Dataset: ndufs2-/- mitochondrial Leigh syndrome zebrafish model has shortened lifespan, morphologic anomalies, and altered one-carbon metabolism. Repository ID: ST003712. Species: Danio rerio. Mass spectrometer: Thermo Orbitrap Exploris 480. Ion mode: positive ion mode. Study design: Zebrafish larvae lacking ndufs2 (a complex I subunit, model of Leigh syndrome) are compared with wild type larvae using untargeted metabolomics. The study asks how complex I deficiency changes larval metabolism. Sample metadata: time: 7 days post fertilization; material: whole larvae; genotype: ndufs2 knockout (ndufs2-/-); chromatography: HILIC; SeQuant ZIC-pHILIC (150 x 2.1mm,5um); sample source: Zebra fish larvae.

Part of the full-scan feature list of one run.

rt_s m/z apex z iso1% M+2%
246 134.118 2.2e6 - - -
246 232.155 1.8e6 - - -
249 114.066 3.7e6 - - -
253 150.113 1.9e6 1 7 -
254 134.118 2.5e6 - - -
257 170.129 6.5e6 - - -
262 134.118 2.4e6 1 8 -
264 268.105 3.2e6 - - -
266 170.129 7.8e6 - - -
272 236.078 1.3e7 - - -
273 114.066 4.2e6 - - -
274 237.082 5.0e6 - - -
274 122.081 2.0e6 - - -
276 278.089 3.2e7 1 8 -
276 166.073 2.7e6 - - -
276 208.083 2.4e6 - - -
277 232.155 6.1e6 1 12 -
277 194.068 4.2e6 - - -
279 170.129 1.2e7 1 9 -
280 296.100 8.6e7 - - -
280 218.068 5.2e6 - - -
280 137.046 3.6e6 - - -
280 138.055 2.0e6 - - -
282 318.082 2.4e7 - - -
282 334.056 1.5e7 - - -
283 194.068 9.0e6 1 8 -
283 354.153 2.1e6 1 18 -
284 236.078 1.6e8 1 10 1
284 296.099 1.0e8 1 12 1
284 278.089 6.6e7 1 12 1
284 130.159 7.3e6 1 8 -
284 591.192 7.1e6 1 23 3
284 208.083 5.9e6 1 8 -
284 237.075 2.9e6 1 9 -
284 175.002 2.2e6 - - -
284 297.097 1.9e6 1 12 9
286 137.046 4.5e7 1 0 1
286 238.094 3.6e7 - - -
286 166.073 4.6e6 1 8 -
287 319.085 2.9e6 1 6 -
287 335.059 1.8e6 - - -
289 137.046 6.3e7 1 0 -
289 613.174 5.0e6 1 26 -
290 137.046 6.4e7 1 0 -
290 138.049 3.8e6 1 3 -
292 137.046 6.7e7 1 0 -
292 195.099 2.7e6 1 8 -
293 175.002 4.7e6 - - -
293 122.081 2.3e6 - - -
295 238.094 8.6e7 1 10 1
295 137.046 7.1e7 - - -
295 218.139 2.8e7 1 6 -
295 159.028 5.2e6 1 6 -
295 192.088 3.2e6 1 10 -
295 212.096 1.9e6 - - -
296 220.083 2.9e6 1 12 -
297 260.076 1.4e7 1 10 1
300 276.050 5.9e6 1 10 9
300 175.002 4.1e6 1 6 9
300 114.066 3.3e6 - - -
302 118.087 3.3e6 - - -
303 218.139 4.3e7 1 0 1
303 219.143 4.8e6 1 5 -
303 294.084 3.4e6 1 13 -
305 294.084 4.0e6 1 12 -
306 239.097 2.8e6 - - -
309 229.155 7.3e6 1 11 1
310 241.155 1.1e7 1 13 -
313 236.078 5.1e7 1 11 -
313 194.068 5.1e6 - - -
313 126.066 1.9e6 1 5 -
316 144.102 2.8e6 1 8 -
317 114.066 3.5e6 - - -
319 146.118 4.6e6 - - -
319 118.086 3.6e6 - - -
319 166.087 2.1e6 - - -
320 285.145 9.4e6 1 13 1
320 194.068 4.9e6 - - -
320 150.078 2.1e6 - - -
322 261.145 4.1e6 1 12 -
322 114.066 3.7e6 - - -
325 118.086 3.8e7 1 2 4
325 236.078 1.6e7 - - -
325 150.078 4.3e6 1 6 -
326 118.086 6.7e7 1 1 13
327 118.086 1.3e8 1 9 7
327 146.118 6.0e6 - - -
327 165.051 2.0e6 - - -
329 166.086 7.6e7 1 0 1
329 204.123 6.6e7 1 4 -
329 167.090 7.5e6 1 5 -
329 257.148 7.3e6 - - -
329 86.097 6.8e6 - - -
329 235.166 3.5e6 - - -
330 118.086 2.2e8 1 0 4
332 118.086 3.0e8 1 0 3
332 176.140 3.0e7 - - -
333 132.102 2.0e8 1 10 -
333 86.097 3.2e7 1 8 -
333 119.090 1.7e7 1 9 -
